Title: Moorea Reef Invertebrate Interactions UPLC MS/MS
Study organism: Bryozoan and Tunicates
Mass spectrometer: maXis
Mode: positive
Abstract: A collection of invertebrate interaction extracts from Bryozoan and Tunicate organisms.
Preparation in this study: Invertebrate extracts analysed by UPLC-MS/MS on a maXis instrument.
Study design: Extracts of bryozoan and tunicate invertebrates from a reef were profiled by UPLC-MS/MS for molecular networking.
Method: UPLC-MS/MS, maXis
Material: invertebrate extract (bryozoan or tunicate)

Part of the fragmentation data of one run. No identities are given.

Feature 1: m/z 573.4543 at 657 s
m/z;intensité
573.4474;9999
571.4991;2966
313.2974;1676
559.0728;1373
231.9323;1346
497.1916;1346
390.2209;1318
571.2968;1318
285.2909;1291
348.8930;1291
120.9894;1236
235.1451;1236
446.8836;1236
223.1480;1208
226.9493;1208
250.1920;1208
268.2437;1208
117.0491;1181
121.0266;1181
461.3661;1181
274.2546;1153
311.3009;1153
371.2829;1126
513.4794;1126
197.0833;1099
261.1442;1071
570.5638;1071
232.8935;1044
305.1797;1044
313.3225;1044
569.2201;1044
242.9309;1016
301.0692;1016
337.0548;1016
555.4340;1016
571.4098;1016

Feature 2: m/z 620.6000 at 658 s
m/z;intensité
620.6013;9999
336.3281;4963
236.1832;3999
507.7221;3852
587.5446;3776
448.3311;3703
559.2515;3703
559.4679;3703
171.1113;3630
309.1826;3481
173.8409;3332
227.0842;3332
367.2697;3332
617.4637;3332
311.2954;3259
419.3074;3259
485.9205;3259
140.0502;3186
290.2184;3110
368.2309;3110
618.5497;3110
532.2574;3037
553.3282;3037
618.8593;3037
177.1688;2964
618.4929;2964
618.7009;2964
216.9171;2888
242.2030;2888
559.3738;2888
363.2291;2815
516.3273;2815
139.0325;2741
459.3007;2741
218.1316;2666
244.7914;2666

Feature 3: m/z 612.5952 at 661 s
m/z;intensité
612.5913;9999
283.2568;7382
226.9432;5771
355.0684;5078
239.0886;4846
217.1163;4614
400.9808;4384
339.1613;4231
336.2153;4152
314.2767;3999
371.0989;3999
434.9226;3999
447.2703;3923
182.0493;3769
344.9734;3769
609.4097;3769
136.9510;3615
274.1590;3615
298.2733;3462
162.9403;3383
570.8773;3383
610.3330;3383
610.4794;3383
134.9959;3308
138.0519;3308
285.2923;3308
328.3263;3308
609.3868;3308
315.0317;3230
228.1013;3154
266.9876;3154
270.9869;3154
379.9055;3154
610.5991;3154
195.0946;3076
570.3737;3076

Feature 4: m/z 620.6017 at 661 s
m/z;intensité
226.9478;9999
336.3206;9472
618.4810;7104
311.2955;6313
561.4924;5175
78.9093;4912
282.1165;4912
618.5431;4736
312.2853;4560
551.9611;4384
549.5200;4211
557.5452;4123
216.9131;4035
311.3499;3947
396.3582;3859
167.1046;3684
617.4151;3596
617.5436;3596
106.9523;3508
517.4621;3508
597.4547;3508
617.4799;3508
337.3331;3332
302.9062;3244
323.1964;3244
501.3913;3156
291.1644;3071
307.2887;3071
552.4846;3071
562.6902;3071
294.9472;2983
408.7688;2895
528.3229;2895
611.3365;2895
389.3098;2807
618.2506;2807

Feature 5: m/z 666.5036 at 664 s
m/z;intensité
226.9504;9999
598.5156;9945
599.5148;6064
664.4980;4809
600.5248;4316
663.6099;3989
663.5724;3825
583.8006;3715
662.6271;3225
409.2884;3059
439.3230;2951
362.9139;2842
227.1834;2788
531.2125;2732
104.1023;2678
277.1380;2568
314.3020;2568
330.2867;2514
494.5438;2514
158.9714;2458
237.1106;2458
411.3391;2458
452.1850;2350
630.4974;2350
363.4078;2295
622.2988;2295
283.2573;2240
607.6008;2240
251.1181;2186
664.4334;2076
256.9606;2021
468.3352;2021
663.4705;2021
283.2339;1968
416.2265;1968
418.2457;1968

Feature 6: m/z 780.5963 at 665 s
m/z;intensité
184.0720;9999
405.2997;2995
378.2690;2527
777.6432;2291
226.9473;2187
641.5396;2135
642.5401;1979
778.6604;1640
155.1800;1380
780.5858;1354
185.0785;1276
406.1679;1276
207.9927;1198
467.2856;1198
655.4866;1198
459.4420;1172
740.5331;1172
294.9409;1146
404.2941;1146
528.3069;1146
687.4908;1120
412.1342;1094
715.4830;1094
735.5944;1094
175.1532;1067
237.1535;1067
407.3071;1067
430.9060;1067
331.1947;1042
401.2285;1042
776.6145;1042
253.0603;1016
485.2813;1016
761.6002;1016
549.0967;989
349.2651;964

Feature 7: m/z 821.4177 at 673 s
m/z;intensité
685.4364;9999
686.4363;4704
687.4362;2489
818.5886;1857
184.0694;1625
157.1007;1308
760.5240;1266
162.1344;1202
759.5194;1202
817.5764;1160
109.1004;1118
384.2883;1118
279.9666;1097
804.5390;1097
818.6018;1097
161.1093;1076
158.1876;1055
353.0486;1055
226.1864;992
478.9363;992
494.6505;992
155.1282;907
226.9455;907
439.3777;907
759.4673;907
158.1501;886
162.1141;886
749.1322;886
113.0939;865
502.8744;865
499.9152;844
522.5115;844
687.4968;844
817.6299;844
818.7046;844
164.1413;823

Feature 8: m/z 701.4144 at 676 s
m/z;intensité
226.9506;9999
362.9293;2766
294.9377;2189
430.9177;2016
701.4135;1428
636.5529;1094
564.5500;910
95.0893;691
158.9625;657
563.5403;657
311.2597;633
227.9639;587
146.9838;576
167.8261;576
369.2021;576
363.9226;565
667.2213;565
226.8960;530
445.3683;518
549.3259;507
619.3510;507
698.6247;507
564.5239;495
293.1507;484
48.9054;472
275.2312;472
564.5330;472
661.5922;472
323.1046;449
424.2635;449
279.1952;438
279.8004;438
663.0203;426
239.0997;415
644.4336;403
699.5516;403

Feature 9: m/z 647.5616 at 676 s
m/z;intensité
647.5561;9999
226.9495;2434
189.0832;2389
405.2391;2389
242.9229;2345
577.4465;2345
371.3032;2257
203.1499;2124
158.9666;1991
363.2036;1991
497.3394;1947
117.0645;1903
373.2489;1903
164.0089;1858
305.2222;1814
243.9433;1770
403.0599;1770
367.2861;1726
305.1735;1681
530.0541;1681
288.1290;1637
331.2676;1637
563.4614;1637
529.4224;1593
364.2620;1504
441.3855;1504
520.2955;1504
353.1870;1460
508.4858;1460
644.5161;1416
363.2567;1372
439.1360;1372
476.8625;1372
550.9027;1372
584.5947;1372
562.4562;1327

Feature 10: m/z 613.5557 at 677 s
m/z;intensité
613.5534;9999
611.5376;4379
195.0926;3986
208.9743;3986
547.4167;3986
550.5483;3530
182.1547;3464
106.9506;3269
353.3592;3137
610.5818;3071
201.1168;2876
138.0875;2744
226.9561;2744
328.3168;2744
611.9144;2744
263.1256;2680
270.9768;2680
102.1052;2614
294.9483;2614
388.8759;2549
553.4503;2549
274.2687;2484
302.2690;2484
373.2260;2484
284.2865;2418
283.2512;2353
596.5654;2353
611.3438;2221
150.1135;2157
578.5554;2157
610.5327;2157
277.1916;2091
312.3206;2091
610.6316;2091
409.9133;2026
542.4857;2026

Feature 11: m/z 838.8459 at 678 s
m/z;intensité
362.9247;9999
226.9508;8359
430.9144;7446
767.4824;3586
498.9069;3374
173.0777;3069
566.8874;3069
184.0729;2795
769.5071;1854
361.2845;1824
768.4811;1763
766.4745;1701
211.1045;1671
682.3026;1671
319.9271;1642
226.1687;1581
109.0984;1520
185.1249;1489
313.3020;1489
164.0803;1459
119.0874;1428
298.9721;1428
431.9098;1428
702.8519;1428
157.1239;1367
160.1274;1367
258.9001;1367
406.1406;1338
425.3173;1338
567.3350;1338
774.5167;1338
500.9345;1307
575.3552;1307
158.9671;1277
221.0975;1277
294.9407;1277

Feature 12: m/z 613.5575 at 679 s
m/z;intensité
613.5641;9999
350.2180;2049
596.5627;1979
106.9506;1731
143.0440;1731
258.1837;1731
549.4611;1731
595.6207;1731
158.9572;1695
285.2867;1661
415.3108;1555
128.1121;1520
529.3860;1520
481.2902;1449
611.5610;1449
278.7966;1413
610.5424;1413
298.9136;1378
303.1617;1378
450.3353;1378
230.9285;1343
312.3290;1307
311.3020;1201
479.4680;1201
550.5626;1201
550.6089;1201
580.5432;1201
597.5687;1201
366.3415;1166
418.9587;1166
474.4249;1166
582.5720;1166
271.0632;1131
319.1555;1131
593.5255;1131
603.4614;1131

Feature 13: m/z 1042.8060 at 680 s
m/z;intensité
226.9494;9999
634.8812;8022
498.8992;6801
566.8824;6567
702.8617;4419
362.9359;3896
430.9132;3779
294.9511;3081
767.4697;2966
635.9089;2849
1013.7534;2849
431.9138;2732
362.9291;2617
379.3024;2617
387.2380;2558
753.5925;2558
760.8224;2558
860.6046;2558
1039.9565;2558
775.5410;2500
829.8271;2500
834.4724;2500
635.8688;2441
773.5704;2441
971.6686;2441
269.1313;2384
844.6695;2384
973.5605;2384
315.7570;2325
377.1671;2325
839.6709;2325
1039.7749;2325
352.8954;2267
567.8868;2209
770.8631;2209
836.5961;2209

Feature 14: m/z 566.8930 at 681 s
m/z;intensité
226.9524;9999
158.9638;3835
311.2966;1279
284.2937;798
312.3301;798
362.9283;740
283.2623;731
564.4460;673
565.3538;615
227.9592;586
313.3309;567
564.5041;538
226.2680;529
270.3080;510
376.7009;461
563.4795;461
285.2967;433
195.1152;423
228.9656;423
312.2633;423
563.3760;423
565.2679;423
298.9179;413
504.3873;413
123.1149;404
181.0749;404
284.2619;404
508.4335;404
564.3740;404

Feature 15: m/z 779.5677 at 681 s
m/z;intensité
779.5645;9999
184.0740;5302
226.9533;3940
647.5615;2954
158.9646;2500
776.5403;2235
201.1681;2197
233.0466;1932
500.3483;1855
378.2814;1817
156.8776;1780
195.0041;1742
144.9370;1666
238.9252;1666
777.6264;1666
507.2681;1628
723.4879;1590
596.6176;1515
627.5969;1515
383.2881;1477
405.2949;1477
351.1873;1439
387.2937;1439
414.3355;1439
524.3243;1439
711.4751;1439
426.3198;1401
446.8997;1401
511.9241;1401
647.6102;1401
195.1013;1363
339.3392;1363
366.8984;1363
452.3055;1363
719.4979;1363
776.7010;1363

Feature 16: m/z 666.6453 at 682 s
m/z;intensité
226.9507;9999
158.9621;9155
311.3059;6466
663.6143;5542
430.9063;5122
356.3529;4620
664.6188;4200
650.7217;3948
125.1291;3780
167.0340;3780
256.2639;3780
313.2957;3780
197.9677;3695
286.0639;3695
611.4828;3528
664.4297;3528
241.1376;3443
382.3805;3443
383.3982;3443
422.8730;3443
617.7599;3361
218.9149;3276
215.1880;3191
338.3689;3191
255.9775;3108
324.8131;3108
498.9212;3108
551.3433;3108
552.3387;3108
387.2233;3023
329.2444;2941
410.2243;2941
531.2515;2941
354.2654;2856
362.9112;2856
608.4078;2856

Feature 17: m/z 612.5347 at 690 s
m/z;intensité
612.5281;9999
609.3700;2425
151.1581;1455
576.8585;1374
433.3490;1267
283.2609;1240
431.3060;1240
575.4262;1240
171.1196;1213
226.9515;1213
366.9048;1213
204.9510;1186
288.2706;1159
465.7223;1159
541.4941;1159
609.4413;1159
195.0646;1105
307.2059;1105
312.2815;1051
543.5093;1051
571.7726;1051
343.3471;1024
564.5853;1024
239.0934;997
567.3250;997
267.1509;970
606.7438;916
271.0564;835
312.3237;835
464.0198;835
461.1494;809
610.5516;809
203.0902;782
395.1921;782
591.9753;782

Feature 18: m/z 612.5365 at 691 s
m/z;intensité
612.5344;9999
610.3691;2622
226.9511;2551
316.3151;1783
246.2191;1678
575.8599;1678
502.8763;1643
230.9190;1609
417.1969;1609
254.2450;1573
255.9763;1573
557.4710;1573
500.3773;1538
592.5548;1504
356.3558;1468
553.4958;1433
583.5892;1399
285.2962;1363
461.0849;1363
527.3733;1363
479.0098;1294
577.3644;1294
609.3683;1294
610.5143;1294
343.1220;1224
281.1890;1189
356.3145;1189
388.2359;1189
227.9515;1153
355.0654;1153
595.3622;1153
277.1413;1084
329.1852;1084
442.1498;1084
550.5518;1084

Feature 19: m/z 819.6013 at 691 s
m/z;intensité
819.5931;9999
184.0684;7016
817.5784;3657
804.5552;2873
759.5381;2387
681.5795;2239
181.0473;1940
586.2589;1903
397.2781;1791
737.6889;1754
804.5893;1754
816.5897;1754
362.9243;1716
440.3509;1716
451.3564;1716
707.4893;1716
228.9496;1680
325.1666;1680
331.2309;1680
430.9274;1680
510.2447;1680
280.1627;1642
675.7605;1642
400.3127;1604
418.1237;1604
402.3807;1567
477.3006;1567
496.3367;1567
640.1530;1567
815.7056;1529
225.0987;1493
500.3696;1493
656.6482;1493
752.8978;1493
119.0850;1455
226.9447;1455

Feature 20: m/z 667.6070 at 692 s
m/z;intensité
226.9483;9999
283.2559;6917
362.9322;6780
311.2951;5892
430.9110;4590
311.2382;4521
227.9565;4180
158.9669;3836
647.6883;3492
503.8893;3287
338.3601;3219
665.9622;3014
197.9837;2877
617.8215;2809
240.1801;2741
391.2043;2741
463.2442;2741
664.5822;2741
147.1138;2671
528.4290;2602
631.4867;2602
312.2981;2534
395.8918;2534
570.3651;2534
665.5224;2534
465.2198;2466
297.2750;2397
525.3427;2397
585.4790;2397
353.2089;2329
627.4366;2329
665.5927;2329
602.6299;2261
400.3883;2192

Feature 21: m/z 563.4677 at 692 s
m/z;intensité
226.9507;9999
158.9618;1446
563.4705;1354
193.0943;1243
330.1675;946
158.8887;872
242.9313;853
384.9588;798
160.1598;779
236.1377;779
341.2529;779
560.0945;760
179.1362;742
240.8680;742
283.2628;742
377.1124;742
189.0064;723
233.1124;705
290.1307;705
561.4416;705
334.2021;687
561.5035;687
273.8928;649
561.3234;649
352.8464;630
228.8112;612
360.0637;612
158.9363;557
232.1356;557
298.9234;557
203.1977;538
282.3107;501
338.3418;501
515.3297;501
227.9545;464
491.3907;464

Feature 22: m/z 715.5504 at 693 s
m/z;intensité
647.5518;9999
339.2889;8529
242.9217;5883
226.9459;5810
649.5685;5663
530.9010;4926
362.9285;4484
268.1562;4191
355.3242;4118
648.5533;4118
676.2054;3676
374.8949;3603
209.1120;3530
310.9998;3530
430.9424;3381
661.5044;3381
49.0376;3308
325.2708;3308
713.5993;3308
650.0509;3235
158.9644;3161
293.2934;3088
397.0009;3088
594.4698;3088
397.3140;3015
359.2303;2942
399.1318;2942
405.3027;2942
265.2458;2868
361.2386;2868
575.5499;2868
200.9473;2793
309.0666;2793
405.1945;2793
107.0801;2719
153.0468;2719

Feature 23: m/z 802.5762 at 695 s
m/z;intensité
226.9476;9999
802.5809;4138
743.4890;4008
430.9175;2973
799.7601;2888
362.9226;2673
277.1711;2500
666.5090;2500
123.0836;2457
227.9608;2457
800.6408;2413
356.3186;2328
665.5101;2241
745.5142;2198
216.9206;2156
619.5112;2156
158.9625;2112
498.9018;2069
798.5007;2069
184.0816;1982
199.9027;1940
336.9643;1897
733.5143;1897
264.1361;1853
767.5241;1853
730.5707;1810
800.5028;1767
430.9509;1723
535.0661;1638
667.4163;1638
705.5115;1638
798.7480;1638
251.1846;1594
743.5424;1594
756.6526;1594
799.6636;1594

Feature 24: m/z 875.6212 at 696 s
m/z;intensité
875.6194;9999
226.9538;9174
430.9093;5385
782.6183;4670
362.9189;3901
583.4214;3242
265.2103;3076
532.4054;3076
312.3350;2856
683.9601;2856
162.1343;2746
473.9133;2693
500.9072;2583
809.6492;2527
440.3286;2472
804.6497;2472
158.9578;2417
193.1276;2362
217.1022;2362
227.1716;2362
469.9323;2362
742.5756;2362
497.3479;2307
566.9049;2307
593.4376;2307
597.5923;2252
501.3658;2197
113.8778;2142
592.4334;2142
207.1236;2087
279.2680;2087
209.1696;2032
783.7037;2032
787.8630;2032
465.2029;1977
613.5284;1977

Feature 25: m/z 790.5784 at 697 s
m/z;intensité
184.0738;9999
226.9497;6205
607.5377;3794
732.4869;3735
731.4960;3620
788.5891;3332
243.1393;3103
153.1625;2873
229.1063;2873
765.4811;2873
192.0071;2759
243.9401;2585
430.9138;2585
99.0612;2529
129.0932;2529
733.5412;2529
659.6185;2413
207.1465;2356
327.2289;2298
447.9027;2298
146.9837;2241
498.9017;2241
525.2474;2241
193.0834;2184
277.1880;2184
427.9790;2126
611.5643;2126
788.5275;2126
354.2566;2069
501.2679;2069
726.5656;2012
334.2388;1954
586.5340;1897
758.1523;1897
310.9122;1839
632.5673;1839

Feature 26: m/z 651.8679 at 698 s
m/z;intensité
226.9499;9999
353.1980;5825
210.9020;5131
379.9133;4521
115.0780;4433
648.5805;4348
649.0817;4348
107.9670;4260
344.1953;4087
393.3201;4087
236.1012;3999
132.9864;3913
397.1913;3913
451.2470;3913
205.0991;3740
401.9463;3740
347.2574;3652
599.7823;3652
177.0237;3564
127.0359;3479
341.2753;3391
362.9305;3391
123.1101;3303
158.9615;3303
399.3188;3303
612.4451;3303
338.1734;3217
365.1924;3217
608.2733;3217
295.2486;3044
620.4153;2956
125.1309;2868
135.0009;2868
378.9341;2868
581.3288;2868
242.9244;2783

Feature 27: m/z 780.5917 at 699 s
m/z;intensité
184.0726;9999
226.9477;4619
279.1221;2137
256.9674;2099
405.3000;1985
563.2726;1908
599.5345;1832
122.0971;1755
158.9622;1755
216.9324;1717
721.5119;1717
146.9790;1680
338.3387;1680
498.8888;1680
726.8075;1680
582.8600;1640
362.9192;1603
502.8995;1603
268.9584;1565
777.7137;1565
208.0042;1527
439.1486;1527
528.3110;1527
647.5527;1527
780.5937;1527
452.3128;1488
369.8904;1450
378.2842;1450
711.6164;1450
352.8993;1412
507.1323;1412
536.4338;1412
728.5727;1412
242.2378;1374
168.0748;1335
778.1020;1335

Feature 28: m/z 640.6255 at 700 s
m/z;intensité
640.6248;9999
226.9492;2798
311.2926;2761
356.3531;2575
637.5175;2276
338.3372;1903
165.0831;1865
361.2430;1865
390.2106;1828
301.2152;1754
356.3837;1754
128.0491;1716
169.0783;1680
299.0754;1642
312.3046;1642
203.0990;1604
312.3255;1604
160.9666;1567
604.7033;1567
383.2523;1529
565.3471;1529
283.2605;1493
622.6078;1493
174.9316;1455
312.2928;1455
331.3402;1418
543.4590;1418
576.5261;1418
608.8678;1418
265.1006;1380
419.2968;1380
439.2697;1380
330.3309;1306
357.3448;1306
441.2145;1306
522.8214;1268

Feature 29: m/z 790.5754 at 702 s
m/z;intensité
226.9525;9999
790.5792;8276
732.4953;6342
158.9618;5312
311.9307;4758
731.4861;4482
733.5103;4345
256.0471;4138
625.5447;3586
98.0918;3518
458.3569;3518
185.1007;3447
430.9174;3379
175.1554;3171
537.4207;3171
788.6688;3034
345.2151;2966
283.2547;2895
632.4535;2895
629.5806;2827
448.8933;2759
601.1970;2759
725.4551;2759
559.4750;2690
404.9233;2619
608.8976;2619
632.5635;2619
676.4916;2619
362.9341;2551
632.4866;2551
737.5236;2551
184.0777;2413
655.5089;2413
242.9289;2345
294.9724;2345
438.2576;2345

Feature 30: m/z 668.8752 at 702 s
m/z;intensité
158.9624;9999
226.9493;9747
362.9203;9747
666.5305;8915
430.9095;8744
666.6615;5747
665.5806;5330
532.8518;4747
326.9993;4498
457.4163;4498
227.9522;4164
243.9343;3915
531.2644;3915
574.7452;3748
608.3726;3748
665.5195;3748
665.4252;3666
135.0012;3581
283.2574;3499
284.2699;3499
272.9792;3414
311.2918;3414
433.0062;3332
498.9024;3332
294.9282;3250
466.2642;3165
664.3123;3083
431.9060;2999
464.0421;2999
592.4266;2999
396.9107;2916
558.8870;2916
323.2015;2832
395.8297;2832
601.2360;2832

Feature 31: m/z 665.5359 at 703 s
m/z;intensité
665.5300;9999
662.6273;8749
226.9501;8686
311.2971;6313
283.2657;5751
663.4449;4250
312.3278;3750
324.9774;3501
362.9164;3374
551.3376;3188
360.0383;3125
640.8594;3125
91.0525;2876
227.9543;2812
495.2752;2749
162.9410;2688
663.8356;2688
395.2876;2624
430.9258;2624
663.6542;2624
157.1190;2563
185.1331;2500
256.2635;2500
524.4647;2500
354.8898;2438
437.2006;2438
594.4809;2438
328.3170;2375
339.3569;2312
598.0847;2312
663.5230;2250
294.9417;2187
420.8787;2187
469.3651;2187
326.2156;2125
464.2777;2125

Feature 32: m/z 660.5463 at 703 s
m/z;intensité
660.5438;9999
590.4888;6529
356.3417;6428
657.5095;6428
295.1671;5613
589.4793;5508
593.6180;5000
645.1414;4899
346.2543;4693
592.8332;4693
188.0238;4285
373.3454;4184
158.9606;4082
476.9586;4082
597.5060;4082
235.1277;3979
368.8586;3979
658.5269;3979
226.9472;3878
277.1421;3878
319.2695;3878
629.8849;3878
363.9360;3775
458.3653;3775
594.5148;3775
602.4265;3775
657.5803;3775
589.4476;3672
593.8021;3672
417.3077;3571
610.8486;3571
366.9054;3468
369.1949;3468
600.5046;3468
427.3175;3367
658.5823;3367

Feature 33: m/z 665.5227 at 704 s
m/z;intensité
665.5162;9999
226.9507;9877
662.6072;5278
362.9207;4477
283.2552;4111
307.1854;3313
184.9247;3252
663.5929;3066
158.9661;3005
249.1150;2944
243.9402;2822
294.9362;2822
227.0011;2761
598.4786;2700
623.5612;2700
255.1598;2575
430.9190;2575
359.2536;2514
604.6301;2514
434.8456;2453
543.8348;2453
325.1710;2392
608.4312;2392
662.9901;2392
90.9405;2331
314.1758;2331
356.3603;2270
382.3690;2270
594.3789;2270
391.2053;2208
528.3708;2208
653.4631;2208
663.6561;2208
216.9150;2147
312.2964;2147
408.6740;2147

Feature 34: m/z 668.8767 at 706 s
m/z;intensité
226.9509;9999
665.5144;8813
666.6372;8813
117.0926;5348
223.1252;5148
158.9631;4654
468.9608;4654
250.1490;4555
375.2501;4555
225.0426;4457
399.2108;4356
328.2448;4258
629.3609;4258
343.2592;4159
362.9200;4159
364.2585;4159
600.2901;4061
634.8766;4061
603.4569;3960
283.2582;3861
430.9103;3861
263.1999;3665
633.1938;3665
665.0140;3665
382.3729;3566
666.5121;3566
576.3865;3465
265.9823;3367
366.8863;3367
502.8732;3367
553.9138;3268
665.6297;3268

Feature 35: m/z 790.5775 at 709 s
m/z;intensité
184.0722;9999
187.0385;5869
732.4965;5151
731.5026;4550
787.5923;4370
790.5794;4370
788.6035;3833
158.9607;3532
787.6739;3532
362.9306;3293
447.9016;3293
279.1653;3174
430.9213;3112
609.5159;3054
596.5675;2934
626.8580;2754
432.9230;2695
351.2050;2634
221.1477;2575
735.4501;2575
718.5094;2514
727.6229;2514
623.5659;2455
183.1061;2335
228.9440;2335
403.2797;2335
599.5686;2335
125.1066;2275
454.3370;2275
421.2701;2215
498.8844;2156
788.6960;2156
243.9372;2096
339.3383;2096
634.8811;2096
729.8834;2096

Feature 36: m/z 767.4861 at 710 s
m/z;intensité
226.9512;9999
430.9105;9916
184.0720;9672
362.9253;8910
294.9406;4484
498.8963;3015
235.1300;1576
763.5074;1576
559.5026;1549
432.9183;1467
158.9604;1413
636.6263;1385
422.8637;1250
430.9447;1250
431.9358;1250
697.5047;1250
577.9486;1196
710.6671;1196
363.9167;1168
767.4786;1168
359.2081;1141
651.6844;1141
167.9869;1114
425.1326;1114
63.0350;1059
765.7734;1059
207.9978;1005
256.2697;1005
388.8521;1005
410.3723;1005
637.5400;1005
431.2733;978
514.3332;951
697.3524;897
146.9742;870
422.8923;870

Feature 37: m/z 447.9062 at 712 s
m/z;intensité
188.9820;9999
107.9661;6127
260.0309;5589
389.2365;5374
445.3492;5267
158.9691;4944
243.9340;4837
259.0311;4514
179.9840;4407
385.2911;4192
231.1340;4084
245.0411;3977
178.9821;3654
106.9526;3332
445.2718;3224
189.9923;3010
341.4077;3010
314.9833;2902
446.3258;2795
443.0376;2365
159.8908;2257
446.2796;2257

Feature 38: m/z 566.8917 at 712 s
m/z;intensité
226.9501;9999
158.9637;4331
264.2659;1122
311.2930;938
284.2953;862
227.9518;720
312.3210;670
159.9662;637
283.2576;595
159.0920;528
565.3627;511
110.0456;503
390.8548;469
563.3824;469
206.1687;452
225.8875;435
294.9323;435
563.3681;435
226.0250;419
249.1430;402

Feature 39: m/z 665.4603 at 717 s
m/z;intensité
665.4601;9999
226.9507;9545
158.9617;8256
362.9317;5683
663.6056;4697
311.2990;4470
251.0991;4243
264.0872;4016
586.5813;3940
463.0855;3789
209.1089;3711
383.3914;3559
338.3375;3484
569.4911;3484
352.9022;3408
531.4735;3181
329.2391;2954
663.3466;2954
663.4358;2954
628.3962;2878
436.8914;2802
588.9586;2802
465.2152;2727
595.3861;2727
599.5185;2727
629.9877;2727
662.4249;2727
662.6419;2727
663.5362;2727
111.1184;2651
270.9709;2651
663.5004;2651
312.2986;2575
339.3448;2575
343.3281;2575
363.9196;2575

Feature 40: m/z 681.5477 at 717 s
m/z;intensité
681.5411;9999
270.9938;3010
679.4549;3010
578.5259;2795
408.1623;2580
475.3773;2527
266.2540;2473
613.3847;2419
409.2077;2312
636.6599;2204
679.5605;2151
409.2641;2097
543.4853;2097
211.0577;2043
551.3405;2043
349.1014;1990
678.4099;1990
406.9456;1827
643.7104;1827
614.5428;1774
226.9525;1720
397.3770;1720
665.7103;1720
239.0900;1666
624.9955;1666
294.3227;1612
383.3057;1612
355.3875;1505
362.9224;1505
369.2739;1505
547.4663;1505
561.3282;1505
624.5232;1505
679.7575;1505
356.2317;1451
556.9214;1451
